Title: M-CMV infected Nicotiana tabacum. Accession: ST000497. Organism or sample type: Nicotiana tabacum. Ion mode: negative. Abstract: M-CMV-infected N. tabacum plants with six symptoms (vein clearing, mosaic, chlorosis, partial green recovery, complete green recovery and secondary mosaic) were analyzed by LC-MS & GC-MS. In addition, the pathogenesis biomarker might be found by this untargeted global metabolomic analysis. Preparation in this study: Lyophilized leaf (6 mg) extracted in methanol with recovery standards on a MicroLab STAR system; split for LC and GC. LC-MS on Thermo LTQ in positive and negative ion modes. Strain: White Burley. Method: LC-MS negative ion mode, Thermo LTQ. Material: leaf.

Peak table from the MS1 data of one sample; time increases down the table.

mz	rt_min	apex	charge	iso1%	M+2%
837.1	2.88	6.1e3	-	-	-
387.0	2.89	2.3e4	1	17	-
686.4	2.92	1.7e5	1	35	9
647.3	2.92	6.5e3	1	36	20
493.3	2.92	7.2e3	1	25	-
401.1	2.93	6.3e4	1	20	5
600.1	2.93	3.8e4	1	34	-
821.1	2.93	1.4e4	1	43	-
602.1	2.93	1.2e4	1	33	6
293.2	2.93	1.2e4	1	13	-
282.0	2.93	1.1e4	-	-	-
175.3	2.93	8.3e3	-	-	-
855.0	2.93	7.1e3	-	-	-
823.1	2.93	6.7e3	1	31	25
236.0	2.93	6.4e3	-	-	-
363.2	2.93	6.0e3	1	16	-
198.1	2.94	1.7e6	1	10	-
200.1	2.94	5.6e5	1	10	1
396.9	2.94	1.9e5	1	26	-
398.9	2.94	1.3e5	1	21	-
243.9	2.94	2.6e4	1	20	27
419.2	2.94	1.2e4	1	19	-
636.2	2.94	9.2e3	1	55	-
634.2	2.94	8.8e3	1	62	-
234.0	2.94	8.7e3	-	-	-
620.2	2.94	7.4e3	1	41	-
421.3	2.94	7.2e3	1	22	-
437.2	2.94	6.3e3	1	23	-
618.2	2.94	6.0e3	1	59	-
468.0	2.94	3.0e4	1	33	-
269.2	2.94	2.1e4	1	22	7
92.1	2.94	9.7e3	-	-	-
467.3	2.94	6.4e3	-	-	-
702.3	2.96	4.0e5	1	34	9
533.0	2.97	2.2e4	1	23	-
489.2	2.97	1.8e4	1	27	-
647.3	2.98	5.9e3	1	25	15
681.1	2.98	2.3e4	1	43	11
331.2	3.01	9.0e3	1	23	-
716.3	3.03	3.6e4	1	43	10
227.2	3.03	2.3e4	1	15	-
255.2	3.04	1.5e4	1	18	-
188.9	3.04	1.4e4	1	11	-
191.0	3.04	8.1e3	1	13	-
532.9	3.04	6.5e3	-	-	-
403.3	3.06	1.1e4	1	23	-
485.3	3.07	1.3e4	1	32	8
684.4	3.08	2.0e4	-	-	-
551.3	3.08	1.2e4	1	27	7
686.4	3.09	1.0e5	1	42	10
385.2	3.09	5.0e4	1	21	-
716.3	3.09	4.9e4	1	38	9
685.7	3.09	2.3e4	-	-	-
421.3	3.09	9.2e3	1	19	-
702.3	3.09	1.8e5	1	35	9
445.3	3.09	7.5e3	1	22	-
387.2	3.13	7.5e4	1	18	4
430.9	3.13	4.2e4	1	19	14
225.1	3.14	9.0e3	-	-	-
473.2	3.15	1.4e4	1	29	11
242.1	3.17	3.8e5	1	13	-
486.9	3.17	4.4e4	-	-	-
484.8	3.17	2.6e4	1	46	-
684.4	3.17	1.4e4	1	46	14
509.1	3.17	6.3e3	-	-	-
287.9	3.17	5.9e3	-	-	-
244.0	3.18	3.9e5	1	10	1
716.3	3.18	4.6e4	1	39	15
779.8	3.18	2.1e4	1	35	10
777.8	3.18	1.9e4	1	71	-
289.9	3.18	6.0e3	1	18	-
457.0	3.20	1.6e4	1	24	10
698.4	3.24	6.1e4	1	37	11
598.2	3.24	1.0e4	1	38	-
535.3	3.25	9.0e4	1	26	7
571.1	3.25	8.6e3	1	34	-
413.3	3.26	2.6e4	-	-	-
684.4	3.26	1.1e4	-	-	-
731.3	3.26	6.9e3	1	36	15
447.2	3.28	1.3e4	1	24	-
730.4	3.29	1.3e4	-	-	-
475.3	3.31	2.0e4	1	26	9
353.1	3.31	5.9e3	1	16	-
417.2	3.32	1.9e4	1	24	7
805.4	3.32	1.1e4	1	34	17
837.4	3.33	1.4e4	1	47	12
159.1	3.33	7.7e3	1	17	-
415.3	3.35	7.1e3	-	-	-
821.3	3.36	3.0e4	1	45	14
417.3	3.37	4.6e4	1	21	6
517.0	3.37	2.8e4	1	22	9
473.2	3.37	2.2e4	1	26	-
447.3	3.38	7.2e3	1	28	-
431.2	3.39	7.5e3	1	23	-
488.4	3.42	8.8e3	-	-	-
819.3	3.43	1.0e4	1	46	-
449.3	3.45	1.2e5	1	22	9
411.1	3.47	7.6e4	1	22	4
911.0	3.47	2.7e4	1	46	-
837.3	3.47	2.6e4	1	46	13
